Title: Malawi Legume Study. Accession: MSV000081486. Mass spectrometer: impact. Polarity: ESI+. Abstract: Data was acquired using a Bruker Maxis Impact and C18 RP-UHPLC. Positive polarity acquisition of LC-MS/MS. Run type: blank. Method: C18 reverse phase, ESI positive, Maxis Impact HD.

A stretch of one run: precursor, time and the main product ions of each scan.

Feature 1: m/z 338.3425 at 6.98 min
111.122  163; 124.999  102; 135.126  130; 137.060  149; 139.113  112; 142.161  79; 159.983  93; 175.145  98; 184.071  242; 184.165  74; 198.196  149; 198.972  79; 211.126  84; 237.229  116; 241.898  93; 247.048  74; 254.249  88; 255.226  93; 264.254  102; 320.100  116; 322.300  84; 338.343  999

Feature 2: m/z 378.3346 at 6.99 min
98.986  45; 115.967  73; 179.107  61; 184.077  61; 211.147  61; 213.186  84; 235.028  56; 357.242  64; 366.276  100; 370.302  103; 373.743  53; 374.947  47; 378.335  999

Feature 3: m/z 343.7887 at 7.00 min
85.104  39; 86.094  83; 91.962  53; 95.090  36; 98.985  34; 99.119  47; 104.108  58; 121.101  39; 125.001  171; 184.072  999; 185.078  104; 224.173  44; 262.253  62; 264.087  58; 264.235  39; 264.268  608; 264.855  48; 264.972  45; 265.271  175; 274.156  44; 325.288  39; 335.266  47

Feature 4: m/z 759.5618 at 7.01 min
86.096  12; 125.000  32; 184.073  999; 185.078  89; 756.550  29; 757.559  18

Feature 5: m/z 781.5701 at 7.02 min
86.096  33; 111.117  20; 125.001  63; 146.983  131; 184.074  999; 185.083  40; 264.271  21; 542.488  25; 543.493  24; 575.431  27; 575.503  63; 597.488  73; 637.551  21; 667.486  30; 721.477  86; 722.471  24; 723.504  24; 726.549  25; 777.575  38; 778.521  24; 779.547  24; 781.562  144

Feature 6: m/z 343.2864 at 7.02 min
86.097  84; 95.087  36; 97.095  35; 98.091  33; 109.103  26; 125.003  52; 161.020  36; 163.054  30; 184.030  26; 184.073  999; 185.080  147; 221.236  47; 237.223  31; 239.238  73; 256.261  43; 262.269  89; 264.267  643; 265.271  102; 275.012  27; 286.093  37; 303.141  27; 341.229  41

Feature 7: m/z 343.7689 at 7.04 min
85.096  42; 86.097  46; 109.105  27; 125.000  59; 163.074  109; 183.946  29; 184.022  27; 184.072  999; 184.215  26; 185.034  31; 185.078  71; 186.014  27; 205.203  28; 208.203  31; 240.245  43; 256.241  27; 256.268  60; 262.254  53; 264.268  539; 265.270  115; 266.267  37; 301.239  27

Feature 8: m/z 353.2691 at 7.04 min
81.062  15; 82.066  25; 86.097  52; 99.119  11; 105.113  10; 125.000  88; 184.035  23; 184.074  999; 185.073  33; 239.239  21; 256.262  50; 257.916  11; 262.254  20; 264.269  520; 265.234  13; 265.274  111; 338.344  13; 343.280  31

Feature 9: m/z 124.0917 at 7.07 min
79.057  100; 99.946  47; 124.089  999

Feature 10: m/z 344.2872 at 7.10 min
79.057  23; 81.087  31; 83.088  26; 85.105  28; 86.098  83; 88.080  21; 95.088  28; 124.998  118; 141.905  26; 151.150  22; 163.073  50; 184.073  999; 187.108  23; 208.217  39; 239.243  43; 256.266  48; 257.155  25; 264.270  328; 265.265  63; 266.259  27; 280.103  23; 342.270  29

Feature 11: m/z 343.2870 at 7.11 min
81.070  30; 86.096  34; 95.054  23; 99.115  19; 109.103  21; 125.003  96; 163.080  31; 184.042  20; 184.074  999; 185.078  27; 186.928  19; 256.266  27; 264.175  22; 264.270  521; 265.272  138; 266.274  27; 298.922  19; 308.246  19; 315.250  21; 320.918  19; 326.271  22; 343.286  32

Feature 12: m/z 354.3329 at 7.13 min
79.023  17; 83.087  18; 85.107  24; 86.097  47; 87.103  16; 96.085  19; 98.988  16; 109.102  33; 111.117  16; 123.113  16; 124.999  77; 162.101  20; 184.073  999; 185.077  111; 239.243  32; 256.266  39; 264.268  582; 265.274  209; 331.311  17; 343.288  47; 343.785  31; 344.293  17
